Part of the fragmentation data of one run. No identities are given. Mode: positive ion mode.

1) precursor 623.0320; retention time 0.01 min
strong (>30%): 540.006 623.034 558.016 477.990
medium (5-30%): 475.993 393.970 455.987 413.975 331.953 415.968 541.008 351.961 289.945 457.986 478.985 373.963 269.935 353.956 329.957
weak (<5%): 395.971 291.939 290.928 125.993 204.974 559.026 311.946 292.923 352.944

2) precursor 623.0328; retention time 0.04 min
strong (>30%): 540.006 623.033 477.988 558.017
medium (5-30%): 393.968 455.987 475.993 415.976 413.975 331.954 541.009 351.961 289.945 457.979 353.952 559.021 478.984 269.937
weak (<5%): 329.957 373.966 291.938 333.947 395.961 287.943 125.994 416.965 352.947 292.925

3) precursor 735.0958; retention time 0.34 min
strong (>30%): 114.069
medium (5-30%): 622.037 621.996 116.072
weak (<5%): 643.991 556.862 115.071 184.075 382.673 362.004

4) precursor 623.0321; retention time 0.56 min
strong (>30%): 540.006 623.033 477.988 558.016
medium (5-30%): 393.971 475.995 455.989 331.955 415.972 541.007 413.976 351.958 289.944 457.987 395.965 353.956 478.981 559.020 373.964
weak (<5%): 290.928 291.939 416.962 333.953 352.942 269.938 329.961 309.953 411.984

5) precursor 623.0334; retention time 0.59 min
strong (>30%): 540.007 623.031 477.989 558.017
medium (5-30%): 475.994 393.970 455.986 413.976 415.969 331.953 541.008 351.959 289.945 457.987 290.926 559.021 395.967 333.950 353.953 373.962
weak (<5%): 352.946 478.990 311.947 416.959 291.943 269.938 287.950 411.979

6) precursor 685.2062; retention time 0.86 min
strong (>30%): 622.031 239.095
medium (5-30%): 359.025 299.065 167.055 225.037 355.071 429.094 621.952 623.029 360.023 285.009 539.997 361.028 168.057 149.052 240.097 298.985 300.058 226.037 281.044 286.004 624.022 342.999 357.067 373.064 431.081
weak (<5%): 224.060

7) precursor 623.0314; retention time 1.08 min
strong (>30%): 540.008 623.033 477.989 558.019
medium (5-30%): 475.993 455.987 393.968 413.977 331.950 415.972 541.010 351.963 457.986 291.939 287.947 353.954 289.940
weak (<5%): 395.962 559.026 125.993 290.932 478.991 333.949 269.935 204.975 373.968 414.963 311.946

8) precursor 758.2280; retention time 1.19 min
strong (>30%): 299.060 167.057 239.096 359.028 225.040
medium (5-30%): 415.035 300.052 355.062 149.047 360.031 429.090 301.053 356.078 281.049 357.064 221.085 240.093 360.002 303.022 344.981 474.998 223.051 430.094 361.033 503.089 302.061 416.029 431.092

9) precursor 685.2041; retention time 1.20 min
strong (>30%): 622.026 359.026
medium (5-30%): 355.064 167.058 299.063 623.039 225.043 360.033 540.011 621.857 539.976 361.027 429.085 430.096 356.065 239.094 221.080 343.010 301.058 299.035 226.040 415.018 169.060 341.033 240.092 493.999
weak (<5%): 358.076 474.997

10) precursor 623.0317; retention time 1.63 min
strong (>30%): 540.005 623.030 477.985 558.016
medium (5-30%): 475.992 393.968 455.987 415.972 413.976 541.007 331.953 289.942 351.961 457.981 395.970 373.962 478.983
weak (<5%): 291.939 269.937 329.963 287.953 559.017 290.922 125.995 248.981 309.952 353.951 391.975

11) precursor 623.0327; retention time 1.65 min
strong (>30%): 540.006 623.033 477.989 558.016
medium (5-30%): 393.969 475.994 455.989 413.975 415.972 331.952 541.009 351.962 289.939 287.945 353.960 457.984 373.964
weak (<5%): 559.021 125.994 269.936 478.986 395.964 291.939 329.959 333.947 416.962 292.924 247.933

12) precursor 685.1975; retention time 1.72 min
strong (>30%): 622.027 359.026
medium (5-30%): 167.059 225.045 355.065 341.015 239.084 623.027 223.067 540.002 285.006 355.042 299.059 358.985 621.933 361.016 418.992 360.025 429.094 489.066 430.094 356.062 362.211 419.997 241.088 343.005 227.037 624.018

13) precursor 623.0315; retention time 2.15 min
strong (>30%): 540.006 623.033 477.987 558.015
medium (5-30%): 393.969 475.995 455.988 415.972 413.976 541.009 331.953 351.958 289.943 457.985 333.948
weak (<5%): 290.930 125.994 478.990 353.952 287.948 373.963 395.970 269.942 559.020 329.955 247.935 291.939 414.970

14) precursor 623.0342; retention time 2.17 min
strong (>30%): 540.005 623.031 477.989
medium (5-30%): 558.019 475.992 393.971 455.988 415.973 413.975 331.951 541.005 457.980 289.943 351.959 287.948 478.990 291.939 269.934 353.953
weak (<5%): 559.018 290.925 125.995 329.952 373.966 333.949 349.969 391.972 352.942

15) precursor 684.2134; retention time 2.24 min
strong (>30%): 622.030 359.030
medium (5-30%): 355.067 225.045 299.060 223.059 622.982 360.032 539.995 239.094 167.060 478.008 167.038 284.998 475.986 300.053 429.075
weak (<5%): 355.035 621.858 455.976 430.080 622.939 221.084 358.957 361.035 621.908 303.027 602.014

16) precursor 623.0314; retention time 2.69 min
strong (>30%): 540.005 623.032 477.990 558.017
medium (5-30%): 475.993 455.988 393.968 541.010 413.977 415.973 331.953 351.959 457.986 269.936 289.944 353.954 329.960 395.961
weak (<5%): 478.984 559.029 349.962 333.950 373.961 352.943 290.929 287.943 416.966 125.994

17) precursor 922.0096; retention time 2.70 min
strong (>30%): 922.017
medium (5-30%): 301.073
weak (<5%): 303.073 302.071 789.996 677.977 300.987 622.038 497.311 884.406 302.039

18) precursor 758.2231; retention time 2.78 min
strong (>30%): 299.062 359.028 239.096 167.059 415.034
medium (5-30%): 225.047 355.069 300.055 149.048 360.032 281.049 416.045 356.070 504.107 147.068 184.077 344.973 299.011 503.097 140.071 239.050 430.081 301.047 493.028 282.057 361.016 429.079 341.018

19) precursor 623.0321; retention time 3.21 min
strong (>30%): 540.006 623.030 477.988 558.018 475.992
medium (5-30%): 393.969 455.985 541.008 415.971 331.954 413.974 351.960 289.945 559.025 333.948 125.994 291.943 395.964 457.984 478.978 373.964 309.952 290.927 371.969
weak (<5%): 274.930 539.885 329.955 391.975

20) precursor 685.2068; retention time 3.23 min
strong (>30%): 622.030
medium (5-30%): 359.031 167.056 239.098 355.070 623.032 299.022 299.061 621.916 226.049 431.071 240.093 360.039 421.223 373.076 225.024 227.016 343.974 358.986 207.037 361.033 167.028 300.056 225.065 228.023 355.016 404.974 430.101

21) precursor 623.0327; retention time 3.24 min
strong (>30%): 623.032 540.006 477.989 558.018
medium (5-30%): 393.968 455.988 475.992 415.973 331.956 541.010 413.977 351.960 457.981 289.944 353.956 478.976 290.931 395.969
weak (<5%): 559.025 287.949 329.959 269.937 333.950 309.951 125.994 416.965 291.940 352.946

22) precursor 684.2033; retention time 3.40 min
strong (>30%): 622.033
medium (5-30%): 359.018 355.069 623.034 223.064 360.029 239.095 167.055 429.083 540.018 299.069 225.025 299.047 356.075 237.082 475.990 477.988 167.027 226.046 240.050 418.947
weak (<5%): 373.067 558.026 540.983 621.888 539.027 575.064 240.098

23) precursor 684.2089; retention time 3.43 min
strong (>30%): 622.033
medium (5-30%): 359.028 239.094 623.040 299.050 429.090 225.046 355.066 360.018 357.072 285.007 539.969 240.103 303.011
weak (<5%): 167.039 124.997 498.502 621.888 168.065 289.952 562.178 284.965 300.071 227.055 361.035 130.105 395.901 515.032

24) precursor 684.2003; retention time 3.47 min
strong (>30%): 622.029 359.027
medium (5-30%): 167.056 239.092 622.994 299.061 149.048 623.033 355.008 540.023 223.069 621.909 355.064 430.083 225.042 300.067 357.036 285.012 508.198 360.031 150.047 393.987 356.061 461.111 341.019 400.967
weak (<5%): 207.038 593.183

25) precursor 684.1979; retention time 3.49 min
strong (>30%): 622.029
medium (5-30%): 359.035 359.015 355.068 167.058 623.025 225.047 239.079 299.046 429.079 429.106 300.070 431.090 360.038 539.985 447.061 149.000 601.977 167.028 285.008 430.088 602.012 419.996
weak (<5%): 152.083 240.080 344.163 360.001 221.081

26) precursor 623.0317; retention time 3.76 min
strong (>30%): 623.034 540.005 558.016 477.986
medium (5-30%): 393.970 475.993 455.987 413.973 415.972 331.952 541.010 289.947 457.983 351.957 353.957 373.966 395.967 333.952 287.946 290.930 329.961
weak (<5%): 269.935 478.981 291.937 559.017 394.968 416.960 245.939

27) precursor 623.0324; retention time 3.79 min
strong (>30%): 540.005 623.032 477.990 558.015
medium (5-30%): 475.995 393.970 455.986 415.973 413.974 331.952 541.009 351.959 478.989 289.942 457.983 559.018 373.961
weak (<5%): 353.958 333.951 395.967 539.882 287.940 290.930 311.954 494.002 269.933

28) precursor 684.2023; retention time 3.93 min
strong (>30%): 622.032
medium (5-30%): 359.025 239.094 167.056 225.045 299.066 355.070 418.999 621.870 356.071 360.017 623.024 223.065 221.078 285.015 361.028 241.093 429.091 373.086 478.005 268.971 373.060 539.890 644.091 167.028 382.057 286.009 429.044

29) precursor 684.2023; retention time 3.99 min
strong (>30%): 622.031 359.032 299.064
medium (5-30%): 167.058 239.098 355.074 623.024 223.060 225.046 540.003 360.042 621.925 225.012 284.981 361.008 286.006 285.012 357.072 558.034 164.074 289.952 368.148 451.221 490.044 226.044 142.981 240.093 429.031

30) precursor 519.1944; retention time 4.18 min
strong (>30%): 185.109
medium (5-30%): 168.076 185.080 227.150 186.111 463.252 241.192 210.064 184.102 196.106 195.092 213.161 186.082 173.127 263.145 104.113 209.129 343.190 126.021 145.104 462.251 292.060 171.109 339.198
weak (<5%): 342.067 169.086 254.194 281.157

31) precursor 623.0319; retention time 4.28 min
strong (>30%): 540.004 623.030 477.989 558.014
medium (5-30%): 393.971 475.991 455.989 413.976 541.006 415.972 331.956 351.959 457.982 478.988 289.945 395.966 559.024 291.935
weak (<5%): 373.963 349.966 353.952 329.956 477.001 290.931 311.946

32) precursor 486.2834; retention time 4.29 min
strong (>30%): 486.281
medium (5-30%): 289.212 271.203 149.134
weak (<5%): 411.250 133.099 468.254 429.255 175.147 272.206 335.232 412.260 163.107 412.210 160.119 254.200 187.159 128.059 253.162 230.179 165.117 108.057 177.125 223.142 484.240

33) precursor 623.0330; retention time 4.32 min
strong (>30%): 540.006 623.033 477.989 558.018
medium (5-30%): 393.970 475.994 455.986 413.977 415.969 331.953 541.007 351.958 289.946 457.980 559.027 478.988
weak (<5%): 329.957 291.937 395.964 333.945 269.940 290.925 353.960 311.945 287.946 352.940 125.993 416.956

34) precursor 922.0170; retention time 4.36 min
strong (>30%): 922.014
weak (<5%): 677.969 789.949 677.927 463.227 462.264 498.899 421.232 806.089 561.252 560.275 202.899

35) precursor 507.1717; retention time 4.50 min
strong (>30%): 507.173
medium (5-30%): 331.131 309.160 490.256 162.136 462.169 159.125
weak (<5%): 132.093 199.022 333.146 346.159 319.225 490.223 311.131 332.132 157.106 181.066 359.059 503.233

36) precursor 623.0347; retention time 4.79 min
strong (>30%): 540.005 623.033 477.991 558.016
medium (5-30%): 393.970 455.987 475.997 413.980 415.975 541.007 331.954 351.960 289.943 457.983 287.945 290.931 333.948 353.952 559.012 269.938 478.990 395.968
weak (<5%): 352.944 411.980 125.994 291.939 373.959 416.971

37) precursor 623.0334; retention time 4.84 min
strong (>30%): 623.033 540.006 477.989 558.018
medium (5-30%): 393.971 475.996 455.986 413.975 415.973 541.008 331.954 351.960 457.983 289.941 353.955 329.960 333.954
weak (<5%): 478.991 391.972 274.935 125.996 287.951 291.941 395.968 204.977 309.954 269.943 290.929

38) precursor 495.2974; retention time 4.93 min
strong (>30%): 283.242 301.252
medium (5-30%): 284.245 257.225 175.149 184.074 201.165 302.253 187.151 161.135 135.120 189.162 141.021 173.134 147.119 149.134 243.208 241.193 227.178 213.163
weak (<5%): 163.150 205.159 133.104 109.103 219.176 95.091 217.197 215.175

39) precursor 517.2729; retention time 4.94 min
strong (>30%): 199.021
medium (5-30%): 217.032 341.248 184.071 517.278 163.003 359.247 359.208 284.246 157.011 200.018 283.234 161.137 159.120 201.159
weak (<5%): 126.024 147.120 149.126 465.258 199.155 337.259 181.011 335.223 109.105 302.254 319.255 342.241 142.018

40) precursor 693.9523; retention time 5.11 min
strong (>30%): 414.298 488.268 415.301 506.276
medium (5-30%): 432.309 339.267 489.272 507.285 469.292 450.319 433.314 416.305
weak (<5%): 469.795 451.317 321.259 490.282 158.080 414.180 215.179 472.302 278.176 201.166

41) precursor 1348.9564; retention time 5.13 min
strong (>30%): 450.319 414.298 432.308
medium (5-30%): 451.324 415.302 433.313 899.638
weak (<5%): 900.642 452.326

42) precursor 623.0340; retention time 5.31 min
strong (>30%): 540.005 623.034 477.990
medium (5-30%): 558.019 393.969 475.991 455.989 331.955 415.971 413.979 541.011 351.958 289.941 290.924 329.961 333.943 457.983 269.940
weak (<5%): 395.968 245.938 291.940 309.954 478.989 311.948 204.974 411.976 125.995 287.937

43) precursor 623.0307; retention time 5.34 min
strong (>30%): 540.005 623.036 477.988 558.016
medium (5-30%): 475.994 393.972 455.987 541.010 413.972 331.954 415.974 351.965 457.983 289.944 353.955 333.949 395.960 478.986 287.945
weak (<5%): 329.955 391.978 125.995 373.968 539.891 290.931 416.960 352.947 394.968

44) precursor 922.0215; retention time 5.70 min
strong (>30%): 922.015
medium (5-30%): 780.521 780.564 721.468 104.115 598.486 575.483 134.999
weak (<5%): 486.277 146.981 781.437 781.555 576.194 246.870 724.432 176.064 212.025 573.276 355.029

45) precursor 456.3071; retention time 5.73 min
strong (>30%): 456.308
weak (<5%): 98.028 343.199 200.108 439.302 184.076 419.259 215.183 439.278 336.235 337.196 420.263 250.109 314.266

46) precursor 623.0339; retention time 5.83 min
strong (>30%): 540.006 623.033 477.988 558.013
medium (5-30%): 475.993 393.970 455.987 415.974 413.972 541.003 351.958 331.947 287.949 353.956 289.943 332.939 395.963
weak (<5%): 414.968 290.929 329.961 602.009 269.936 349.957 291.934 457.973 373.971 245.942 559.017

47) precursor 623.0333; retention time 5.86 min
strong (>30%): 623.033 540.002 477.987 558.015
medium (5-30%): 475.997 393.969 455.986 415.971 413.972 331.954 541.003 351.962 373.960 291.937 329.954 457.982 478.982 289.945 455.931 290.925
weak (<5%): 477.921 269.933 371.968 477.004 309.950 391.972 416.968 395.964

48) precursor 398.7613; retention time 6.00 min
strong (>30%): 337.204
medium (5-30%): 319.189 338.209 184.076 331.215 163.012 355.217 199.075 337.145 339.223 125.002 332.217 339.186
weak (<5%): 313.198 356.219 360.221 143.014 320.179 216.983 357.240 341.202 360.196 319.134 283.261 295.190 98.991 338.129 321.208

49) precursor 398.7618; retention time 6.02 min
strong (>30%): 337.205
medium (5-30%): 338.211 319.191 163.016 355.218 331.214 216.982 320.200 184.076 125.000 339.221 313.207
weak (<5%): 337.112 199.076 181.020 331.166 341.204 313.179 335.192 356.225 360.225 224.106 319.150 321.207 161.051 98.978 323.179 164.022

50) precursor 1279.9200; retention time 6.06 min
strong (>30%): 184.075 522.354 758.569
medium (5-30%): 759.571 523.357 1279.931 104.110 780.562 544.333 760.583 185.078 781.567
weak (<5%): 759.477 1277.884 861.683 760.505 524.379 536.372 782.572 524.338 496.347 721.468 504.344

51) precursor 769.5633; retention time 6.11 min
strong (>30%): 184.074
medium (5-30%): 758.567 146.984 185.077 721.484
weak (<5%): 597.486 759.579 722.459 598.490

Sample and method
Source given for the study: animalia
Acquired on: maXis
Preparation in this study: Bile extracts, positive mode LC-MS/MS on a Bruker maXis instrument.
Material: bile
Method: positive mode LC-MS/MS, maXis
Study: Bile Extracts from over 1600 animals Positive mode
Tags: Bile Acids, Animals, Bile Salts
